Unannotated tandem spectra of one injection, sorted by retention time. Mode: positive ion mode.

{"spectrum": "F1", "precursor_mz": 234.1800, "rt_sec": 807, "peak_list": {"108.1046": 10,"135.1492": 5,"136.1310": 13,"149.1348": 26,"151.1314": 3,"163.2039": 5,"174.1709": 13,"178.1592": 100,"178.8561": 7,"188.1902": 2,"192.1842": 11,"193.1963": 3,"216.2569": 25,"217.2411": 9}}

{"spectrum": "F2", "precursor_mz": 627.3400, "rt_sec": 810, "peak_list": {"133.0852": 18,"184.1694": 100,"244.1539": 74,"302.1973": 22,"305.7594": 16,"326.2307": 50,"334.2908": 16,"336.6530": 19,"338.8611": 17,"357.2652": 16,"385.2693": 30,"417.5128": 16,"461.5453": 17,"489.3149": 29,"526.8282": 37,"527.3278": 39,"568.5492": 18,"616.0769": 19}}

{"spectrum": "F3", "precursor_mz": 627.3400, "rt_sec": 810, "peak_list": {"244.2863": 45,"326.3916": 52,"426.2804": 26,"427.0882": 23,"467.5024": 26,"472.5203": 31,"473.4899": 23,"487.5489": 28,"488.5371": 29,"489.5166": 29,"515.5654": 48,"527.1357": 100,"567.4707": 39,"571.5546": 23,"595.3843": 34,"609.5374": 61,"610.3109": 45,"618.9020": 33}}

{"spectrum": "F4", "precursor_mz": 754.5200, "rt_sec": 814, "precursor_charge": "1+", "peak_list": {"90.0629": 15,"121.0645": 16,"122.0681": 6,"131.0698": 11,"133.0856": 100,"134.0890": 29,"135.0899": 6,"147.0800": 13,"165.0908": 19,"175.0974": 6,"177.1118": 19,"178.1154": 9,"233.1892": 35,"234.1929": 23,"235.1953": 13,"277.2158": 44,"278.2186": 41,"279.2220": 23}}

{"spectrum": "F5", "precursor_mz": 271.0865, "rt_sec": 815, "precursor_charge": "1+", "peak_list": {"111.0906": 11,"124.1291": 31,"128.1684": 35,"138.1446": 15,"143.1435": 16,"151.1757": 10,"155.1488": 27,"156.1537": 13,"157.1780": 15,"169.0816": 13,"187.2266": 24,"197.2406": 11,"201.2554": 36,"207.0682": 19,"211.2665": 48,"217.9010": 10,"225.1295": 100,"236.2354": 35}}

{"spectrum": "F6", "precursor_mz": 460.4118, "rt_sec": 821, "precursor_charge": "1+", "peak_list": {"140.1514": 9,"321.3789": 33,"347.3984": 7,"348.4034": 100,"349.3869": 3,"376.3563": 3,"379.3745": 3,"387.3204": 3,"388.2677": 4,"397.4009": 5,"402.8632": 3,"404.3215": 15,"415.4543": 6,"416.4203": 3,"424.3638": 2,"428.4703": 3,"442.4284": 10,"443.3394": 12}}

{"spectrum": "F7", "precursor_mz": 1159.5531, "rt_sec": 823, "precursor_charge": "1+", "peak_list": {"535.9786": 42,"590.5009": 49,"591.1841": 50,"731.7401": 43,"865.3828": 32,"899.6099": 34,"913.7941": 77,"937.3600": 100,"962.9471": 33,"986.0416": 55,"1037.3849": 45,"1061.5303": 27,"1074.7379": 98,"1112.0393": 30,"1127.7708": 83,"1129.7349": 55,"1130.5317": 36,"1141.7285": 62}}

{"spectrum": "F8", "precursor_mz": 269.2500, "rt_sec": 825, "peak_list": {"127.1718": 34,"135.1066": 2,"137.1742": 24,"147.1405": 2,"151.1997": 5,"165.1984": 5,"167.1962": 2,"191.2058": 14,"207.2432": 5,"209.2507": 3,"215.2359": 3,"233.2770": 100,"234.0470": 3,"251.2803": 65,"252.0601": 4}}

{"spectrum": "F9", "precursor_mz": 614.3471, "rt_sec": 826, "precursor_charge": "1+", "peak_list": {"357.2292": 75,"358.2847": 32,"359.2090": 50,"474.4824": 27,"501.5883": 100,"502.5518": 51,"542.0684": 29,"554.1863": 30,"556.4474": 25,"557.3484": 27,"569.5104": 31,"579.5228": 25,"595.5138": 56,"596.5217": 82,"597.4235": 90,"599.6918": 31,"605.2755": 88,"606.0767": 37}}

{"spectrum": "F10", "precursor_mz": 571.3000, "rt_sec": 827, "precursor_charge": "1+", "peak_list": {"135.0907": 71,"136.1425": 27,"173.1606": 11,"265.1922": 30,"266.1791": 25,"267.1852": 9,"283.2045": 12,"284.1934": 13,"285.2185": 77,"286.2287": 100,"287.1828": 26,"325.2678": 64,"326.2797": 98,"327.2642": 64,"328.2761": 59,"329.3693": 12,"458.4197": 11,"553.5747": 17}}

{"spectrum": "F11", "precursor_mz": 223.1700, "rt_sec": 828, "peak_list": {"123.1415": 9,"139.1736": 10,"149.1948": 7,"153.1452": 5,"205.2600": 100,"206.0646": 10}}

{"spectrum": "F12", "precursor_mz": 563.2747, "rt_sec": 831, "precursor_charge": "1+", "peak_list": {"369.3788": 8,"393.4425": 7,"430.4006": 8,"450.5314": 21,"479.5327": 7,"503.4173": 19,"504.4854": 25,"505.6064": 27,"517.5111": 15,"518.4337": 66,"527.6277": 22,"531.6313": 18,"533.5464": 9,"544.5034": 11,"545.7236": 100,"546.6324": 12,"554.2619": 55,"555.0233": 20}}

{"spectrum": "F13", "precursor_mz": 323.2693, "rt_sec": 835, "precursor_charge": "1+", "peak_list": {"123.0617": 4,"221.2406": 5,"223.2401": 2,"237.2867": 2,"239.2281": 4,"251.3053": 78,"251.9205": 8,"265.3118": 100,"266.1039": 5,"267.2394": 5,"287.3238": 9,"305.3246": 60,"306.3148": 3}}

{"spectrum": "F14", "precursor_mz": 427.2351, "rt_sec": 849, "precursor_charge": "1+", "peak_list": {"129.0846": 12,"159.0880": 27,"257.2321": 9,"269.2599": 100,"287.3310": 17,"313.0424": 10,"315.3192": 32,"349.3574": 10,"363.4397": 10,"367.3979": 11,"371.3566": 10,"381.2418": 59,"382.4047": 22,"394.7281": 8,"395.4773": 14,"408.4583": 18,"409.3834": 90,"410.4130": 23}}

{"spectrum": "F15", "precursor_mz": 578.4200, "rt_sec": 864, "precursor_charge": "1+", "peak_list": {"121.0647": 18,"122.0680": 15,"133.0859": 100,"134.0890": 35,"135.0899": 9,"147.0807": 9,"165.0913": 28,"166.0947": 17,"177.1119": 26,"178.1159": 8,"209.1175": 13,"233.1894": 21,"234.1934": 22,"235.1961": 12,"277.2162": 42,"278.2191": 48,"279.2235": 39,"449.2667": 11}}

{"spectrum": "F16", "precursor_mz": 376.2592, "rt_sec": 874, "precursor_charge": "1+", "peak_list": {"209.1985": 2,"293.3327": 21,"302.3438": 8,"313.3709": 6,"316.3689": 3,"318.7426": 3,"330.3463": 3,"339.7682": 3,"340.4160": 6,"341.2172": 5,"358.4045": 100,"359.3216": 14,"360.3670": 3}}

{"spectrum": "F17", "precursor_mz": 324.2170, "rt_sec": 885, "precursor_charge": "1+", "peak_list": {"95.1282": 3,"125.1455": 7,"138.1790": 3,"140.1579": 14,"149.1450": 30,"153.1161": 3,"161.1665": 68,"179.2178": 7,"183.2282": 4,"203.2487": 14,"247.2665": 4,"265.2994": 13,"269.1792": 18,"279.3433": 39,"280.2880": 100,"283.2883": 9,"305.2647": 3,"308.2842": 20}}

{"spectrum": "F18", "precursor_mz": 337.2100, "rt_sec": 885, "peak_list": {"111.1529": 17,"125.1173": 28,"147.1134": 7,"163.1109": 13,"177.2236": 49,"225.2520": 7,"236.2926": 6,"253.2654": 8,"281.2638": 100,"282.2301": 6,"293.3592": 12,"320.2816": 25}}

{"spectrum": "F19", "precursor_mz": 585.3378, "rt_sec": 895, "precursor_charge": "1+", "peak_list": {"159.0527": 2,"216.1488": 49,"216.7568": 5,"227.2760": 3,"298.2852": 6,"324.3503": 2,"331.3143": 4,"371.3126": 100,"372.3124": 3,"397.3611": 2,"416.3555": 3,"453.4107": 5,"538.4860": 10}}

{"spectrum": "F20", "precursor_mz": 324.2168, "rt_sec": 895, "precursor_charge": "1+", "peak_list": {"265.2359": 5,"279.2528": 100,"280.0894": 3,"307.3552": 4}}

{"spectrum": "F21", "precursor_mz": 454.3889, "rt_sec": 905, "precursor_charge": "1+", "peak_list": {"383.4594": 100,"384.2523": 6,"401.4803": 10,"436.5080": 30}}

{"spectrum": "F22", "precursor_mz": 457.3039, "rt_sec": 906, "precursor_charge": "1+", "peak_list": {"147.0477": 8,"288.2609": 4,"355.3583": 4,"384.4513": 7,"386.4585": 14,"393.4820": 3,"394.4775": 5,"397.3020": 7,"398.2781": 4,"399.3919": 100,"401.2700": 10,"411.4608": 6,"421.4123": 4,"425.4325": 5,"438.5223": 7,"439.4718": 41,"440.5096": 7,"448.3062": 3}}

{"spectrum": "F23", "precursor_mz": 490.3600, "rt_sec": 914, "peak_list": {"90.0633": 16,"104.1070": 73,"121.0643": 21,"122.0686": 13,"133.0858": 54,"134.0890": 25,"165.0907": 38,"166.0947": 17,"177.1118": 14,"178.1160": 17,"277.2165": 16,"278.2194": 29,"279.2214": 26,"359.2093": 13,"360.2081": 42,"361.2119": 94,"431.2170": 100,"473.3380": 44}}

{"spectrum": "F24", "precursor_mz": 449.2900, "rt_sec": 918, "peak_list": {"337.2792": 6,"391.4310": 4,"393.2468": 100,"394.2120": 4,"413.4890": 2,"432.5266": 2}}

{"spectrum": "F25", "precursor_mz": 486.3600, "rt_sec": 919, "peak_list": {"100.9528": 31,"102.0913": 40,"116.1064": 45,"120.0982": 33,"140.1431": 100,"166.9290": 38,"217.7814": 29,"326.8560": 35,"369.3037": 33,"420.4235": 36}}

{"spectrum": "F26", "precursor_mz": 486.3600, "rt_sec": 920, "peak_list": {"140.1237": 3,"359.4431": 3,"383.1382": 3,"399.3676": 100,"400.4391": 4,"401.3702": 5,"423.4342": 13,"426.4411": 7,"428.6760": 4,"439.5079": 3,"441.4027": 25,"442.3134": 3,"451.4641": 9,"454.5575": 3,"467.5153": 6,"468.5275": 25,"469.4612": 25,"477.7017": 5}}

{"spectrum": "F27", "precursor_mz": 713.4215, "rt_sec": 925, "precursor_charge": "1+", "peak_list": {"159.1070": 6,"216.1661": 100,"216.8336": 10,"242.2259": 4,"298.2506": 39,"298.8594": 4,"367.3502": 2,"416.3516": 17,"459.4223": 3,"499.4708": 93,"500.4076": 2,"525.4844": 2,"538.5072": 9,"581.5524": 59,"582.2129": 3,"695.7554": 3}}

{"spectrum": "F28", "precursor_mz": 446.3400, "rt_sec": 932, "peak_list": {"90.0628": 8,"121.0645": 17,"122.0682": 9,"133.0857": 38,"134.0889": 24,"135.0897": 10,"165.0909": 26,"166.0943": 18,"167.0965": 7,"209.1167": 10,"210.1204": 12,"211.1226": 11,"278.2191": 8,"279.2222": 13,"315.1806": 10,"316.1835": 60,"317.1854": 100,"429.3114": 31}}

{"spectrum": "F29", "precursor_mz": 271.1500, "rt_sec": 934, "peak_list": {"89.1108": 36,"121.1532": 11,"133.1644": 33,"147.1638": 2,"165.1563": 100,"165.8178": 16,"167.1646": 2,"177.2268": 37,"183.1948": 18,"209.2116": 53,"209.8501": 7,"227.2467": 10}}

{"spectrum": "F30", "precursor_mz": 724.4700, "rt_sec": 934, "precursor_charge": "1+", "peak_list": {"103.0390": 100,"104.0423": 14,"105.0430": 2,"121.0646": 10,"122.0682": 3,"133.0858": 3,"147.0650": 5,"147.0802": 6,"148.0838": 3,"149.0960": 2,"165.0910": 5,"166.0943": 2,"233.1898": 13,"234.1931": 11,"277.2162": 8,"278.2194": 9}}

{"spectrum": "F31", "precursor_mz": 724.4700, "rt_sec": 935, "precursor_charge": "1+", "peak_list": {"191.1849": 9,"235.2297": 36,"236.1837": 19,"255.2543": 5,"279.2745": 21,"280.2413": 12,"304.3699": 5,"322.3801": 20,"323.3081": 10,"324.3146": 7,"367.3729": 6,"368.3913": 5,"593.6040": 9,"594.5453": 27,"595.5374": 7,"705.8765": 6,"706.6884": 100,"707.6503": 26}}

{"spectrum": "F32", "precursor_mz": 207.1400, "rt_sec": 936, "peak_list": {"93.1141": 4,"133.1318": 18,"149.1090": 45,"151.1837": 100,"151.8682": 3,"163.1705": 24,"166.0073": 3,"177.1986": 4,"179.1830": 33,"179.9716": 10,"190.1757": 11}}

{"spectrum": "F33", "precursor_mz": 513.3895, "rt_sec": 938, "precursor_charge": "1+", "peak_list": {"116.1305": 100,"123.1382": 4,"142.1613": 8,"198.2555": 30,"316.3543": 35,"438.4766": 41,"439.0992": 4,"468.4488": 3,"495.6748": 4}}

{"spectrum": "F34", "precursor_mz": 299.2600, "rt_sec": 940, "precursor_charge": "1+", "peak_list": {"99.1111": 51,"115.1131": 25,"123.1598": 20,"175.8465": 15,"181.0580": 20,"199.2159": 92,"233.2509": 17,"241.2567": 29,"243.2044": 100,"256.0380": 45,"266.2255": 23,"279.3191": 14}}

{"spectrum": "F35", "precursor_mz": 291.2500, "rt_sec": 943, "peak_list": {"107.0702": 5,"133.0857": 28,"135.0801": 7,"149.0596": 10,"151.0963": 55,"179.0701": 7,"189.0908": 13,"189.1272": 4,"191.1065": 7,"193.0856": 9,"203.1065": 19,"203.1424": 4,"207.1012": 12,"213.0905": 6,"215.1429": 4,"245.1898": 32,"255.1739": 7,"273.1845": 100}}

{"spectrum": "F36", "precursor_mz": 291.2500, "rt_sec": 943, "peak_list": {"133.1631": 29,"151.1090": 100,"179.2061": 2,"229.9473": 3,"274.2663": 2}}

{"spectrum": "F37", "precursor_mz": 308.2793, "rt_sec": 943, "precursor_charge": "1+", "peak_list": {"168.1865": 2,"169.0245": 4,"179.1745": 4,"207.1481": 7,"211.1816": 4,"214.2735": 5,"221.2744": 2,"224.2186": 7,"238.2583": 5,"290.3293": 33,"291.3619": 100,"292.2531": 9}}

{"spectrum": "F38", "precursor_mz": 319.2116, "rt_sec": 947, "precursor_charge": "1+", "peak_list": {"135.1270": 3,"137.1804": 8,"163.1509": 3,"207.2135": 20,"219.1993": 2,"263.2583": 100,"264.1732": 5,"283.3141": 3,"284.2162": 2,"301.3511": 31,"302.3693": 5}}

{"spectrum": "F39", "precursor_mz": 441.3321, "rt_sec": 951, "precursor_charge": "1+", "peak_list": {"309.3688": 32,"325.3445": 14,"339.3553": 12,"341.2871": 15,"343.4005": 17,"367.2397": 26,"370.4135": 14,"381.2822": 39,"383.2498": 32,"385.2671": 24,"396.3508": 33,"397.3791": 14,"398.4257": 10,"405.3696": 11,"409.4476": 32,"422.7893": 18,"423.4269": 100,"424.4873": 42}}

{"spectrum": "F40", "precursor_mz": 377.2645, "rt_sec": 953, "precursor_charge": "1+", "peak_list": {"193.2266": 13,"317.3291": 3,"321.3047": 3,"345.3972": 100,"359.4285": 32,"360.4461": 3}}

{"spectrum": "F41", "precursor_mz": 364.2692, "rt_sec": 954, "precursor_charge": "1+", "peak_list": {"207.1190": 2,"263.2277": 13,"319.2979": 100,"345.3966": 3,"346.3468": 12,"347.2950": 3}}

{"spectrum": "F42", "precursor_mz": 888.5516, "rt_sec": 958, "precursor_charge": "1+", "peak_list": {"227.9166": 33,"425.5074": 3,"451.4831": 5,"487.4504": 9,"495.3824": 3,"513.5391": 3,"531.5275": 11,"557.6372": 3,"575.6447": 5,"619.6505": 3,"645.5814": 7,"689.7146": 3,"703.8492": 3,"789.2823": 4,"801.8546": 7,"870.4667": 6,"871.7496": 100,"872.6234": 2}}

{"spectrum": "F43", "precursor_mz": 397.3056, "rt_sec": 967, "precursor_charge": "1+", "peak_list": {"135.0594": 9,"207.1185": 14,"208.1906": 19,"231.2498": 6,"257.2851": 10,"271.2173": 5,"275.1708": 9,"323.3666": 13,"335.3682": 5,"337.3489": 36,"339.4130": 8,"341.3580": 8,"351.3792": 17,"352.3911": 12,"354.3864": 5,"368.6903": 7,"379.3066": 100,"380.4208": 19}}

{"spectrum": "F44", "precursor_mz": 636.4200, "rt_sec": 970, "peak_list": {"191.1581": 10,"209.2395": 10,"235.2008": 36,"236.2096": 25,"237.2178": 11,"277.3434": 38,"278.3089": 37,"279.3091": 33,"280.2448": 13,"321.3958": 17,"322.3557": 20,"323.3397": 21,"505.3999": 13,"506.4799": 53,"507.4400": 54,"516.5934": 23,"618.6223": 54,"619.5995": 100}}

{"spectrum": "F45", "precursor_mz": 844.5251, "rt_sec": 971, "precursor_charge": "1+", "peak_list": {"227.2678": 100,"235.1646": 3,"487.4805": 6,"531.5045": 4,"659.8146": 15,"826.7339": 4,"827.6746": 33}}

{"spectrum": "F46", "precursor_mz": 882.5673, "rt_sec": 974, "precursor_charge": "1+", "peak_list": {"216.1652": 9,"298.3461": 26,"302.3721": 4,"385.4568": 38,"416.4144": 4,"467.5112": 44,"499.4697": 37,"581.5837": 82,"582.5840": 3,"585.5916": 18,"668.6639": 47,"699.6337": 44,"731.7123": 9,"750.7557": 100,"751.4846": 5,"821.8284": 3,"864.9047": 5,"865.8452": 7}}

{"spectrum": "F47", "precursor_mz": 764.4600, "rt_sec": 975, "peak_list": {"157.0724": 28,"229.0789": 3,"271.1090": 40,"343.3232": 2,"384.1520": 2,"385.2350": 12,"499.1978": 4,"517.4202": 2,"579.6892": 4,"687.5876": 6,"727.4315": 2,"728.6520": 17,"729.6228": 100,"746.5892": 2}}

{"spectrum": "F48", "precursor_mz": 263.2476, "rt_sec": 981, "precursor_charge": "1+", "peak_list": {"121.1326": 10,"132.1753": 100,"133.1784": 5,"135.1773": 16,"149.1214": 20,"151.1407": 12,"151.9412": 4,"162.0578": 2,"164.0276": 3,"167.2167": 5,"193.2493": 14,"203.2501": 14,"205.2630": 26,"246.1153": 30}}

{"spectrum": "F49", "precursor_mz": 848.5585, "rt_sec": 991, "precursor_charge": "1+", "peak_list": {"228.1115": 23,"235.2614": 14,"271.3368": 17,"279.2762": 8,"359.3670": 23,"564.5668": 8,"566.6079": 6,"647.6926": 100,"655.2019": 7,"664.0026": 35,"743.5511": 10,"749.8993": 19,"761.6685": 18,"763.6672": 13,"790.8818": 7,"813.5582": 10,"830.8451": 48,"831.7897": 65}}

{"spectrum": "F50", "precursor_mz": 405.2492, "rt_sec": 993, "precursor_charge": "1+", "peak_list": {"303.3210": 100,"303.9659": 12,"375.4250": 87,"376.0548": 10}}

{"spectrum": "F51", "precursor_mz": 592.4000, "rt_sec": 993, "peak_list": {"103.0390": 100,"104.0423": 20,"105.0432": 11,"121.0647": 8,"147.0648": 7,"165.0909": 10,"166.0945": 6,"191.0915": 2,"209.1181": 3,"210.1204": 3,"233.1897": 6,"234.1924": 7,"235.1186": 6,"277.2163": 13,"278.2196": 11,"279.2229": 10,"322.2503": 2,"592.3975": 11}}

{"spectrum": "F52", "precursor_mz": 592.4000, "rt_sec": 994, "peak_list": {"147.0632": 10,"165.1856": 14,"166.1897": 6,"191.1574": 12,"209.1950": 16,"210.2405": 14,"235.2785": 39,"236.2640": 26,"237.2339": 11,"279.3386": 32,"280.3196": 17,"323.3654": 17,"461.4697": 35,"462.4360": 100,"463.4457": 82,"573.8420": 10,"574.6108": 86,"575.5786": 82}}

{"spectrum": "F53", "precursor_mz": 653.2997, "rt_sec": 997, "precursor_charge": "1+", "peak_list": {"541.4031": 22,"579.4660": 10,"597.4305": 100,"598.2371": 6,"635.4488": 4}}

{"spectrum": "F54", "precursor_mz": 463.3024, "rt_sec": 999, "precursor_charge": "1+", "peak_list": {"118.1507": 9,"133.0851": 15,"149.0596": 13,"174.0103": 8,"194.8904": 11,"280.9246": 9,"282.2801": 19,"283.2821": 34,"285.8779": 9,"303.1813": 100,"303.2225": 9,"330.0941": 10,"375.2518": 51,"405.2508": 28,"411.1740": 11,"426.4424": 9}}

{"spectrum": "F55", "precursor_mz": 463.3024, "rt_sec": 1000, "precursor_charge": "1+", "peak_list": {"264.3160": 3,"265.2990": 2,"362.3639": 5,"370.8378": 29,"389.3051": 2,"403.4445": 4,"405.3369": 100,"406.3000": 3,"407.2881": 2,"418.4055": 2,"427.4746": 3,"431.4687": 3,"444.4875": 12,"445.4442": 40,"446.2636": 36,"455.0345": 3}}

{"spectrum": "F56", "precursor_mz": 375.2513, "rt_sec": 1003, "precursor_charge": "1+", "peak_list": {"217.1769": 4,"232.2520": 3,"259.2392": 26,"259.9040": 3,"274.3199": 66,"275.3228": 2,"290.3376": 3,"291.3185": 100,"292.2424": 7,"301.2935": 3,"317.3528": 16,"318.3020": 19,"319.2365": 3,"330.3514": 2,"331.3873": 7,"333.3927": 2,"357.4222": 7}}

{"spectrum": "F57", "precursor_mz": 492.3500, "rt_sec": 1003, "peak_list": {"116.1076": 4,"129.1268": 4,"138.0483": 5,"172.8062": 4,"184.0733": 6,"250.9711": 4,"284.9339": 4,"303.1813": 69,"362.1598": 8,"363.2736": 100,"364.2773": 37,"372.1584": 4,"375.2511": 48,"379.2716": 5,"393.3156": 4,"405.2492": 41,"418.2222": 26,"426.8013": 4}}

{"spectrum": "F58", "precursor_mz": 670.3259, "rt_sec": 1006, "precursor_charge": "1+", "peak_list": {"549.5484": 4,"557.6086": 4,"567.4159": 5,"572.6820": 7,"585.5297": 4,"606.8045": 8,"607.4978": 100,"610.5074": 5,"614.5206": 8,"625.6392": 13,"634.6764": 5,"635.5524": 55,"651.7676": 5,"652.6672": 24,"653.5350": 85,"654.5832": 5,"658.8848": 6,"661.7667": 21}}

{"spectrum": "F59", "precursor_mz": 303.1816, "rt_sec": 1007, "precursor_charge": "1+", "peak_list": {"109.1224": 4,"135.0934": 35,"145.1710": 4,"149.1941": 13,"151.1241": 6,"163.2040": 11,"175.2142": 9,"177.2288": 12,"179.2150": 4,"203.2428": 11,"219.2272": 100,"220.2477": 42,"229.2074": 7,"244.1934": 3,"247.3122": 71,"261.3225": 12,"275.3070": 17,"284.7270": 8}}

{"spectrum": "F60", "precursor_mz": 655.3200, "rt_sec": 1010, "peak_list": {"181.0259": 2,"283.1093": 4,"313.1199": 10,"369.1823": 24,"487.1282": 4,"542.1782": 7,"543.1899": 55,"580.2314": 3,"597.2342": 3,"598.2405": 17,"599.2527": 100,"655.3123": 85}}

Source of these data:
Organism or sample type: Homo sapiens
Mass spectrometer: LTQ Orbitrap Velos
Study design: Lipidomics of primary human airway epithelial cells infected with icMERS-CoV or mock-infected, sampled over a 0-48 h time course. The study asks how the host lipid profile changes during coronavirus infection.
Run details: treatment: icMERS-CoV infection; material: primary human airway epithelial cells; time: 48 h; method: lipidomics LC-MS/MS positive mode, HSS T3 column, LTQ Orbitrap Velos
Data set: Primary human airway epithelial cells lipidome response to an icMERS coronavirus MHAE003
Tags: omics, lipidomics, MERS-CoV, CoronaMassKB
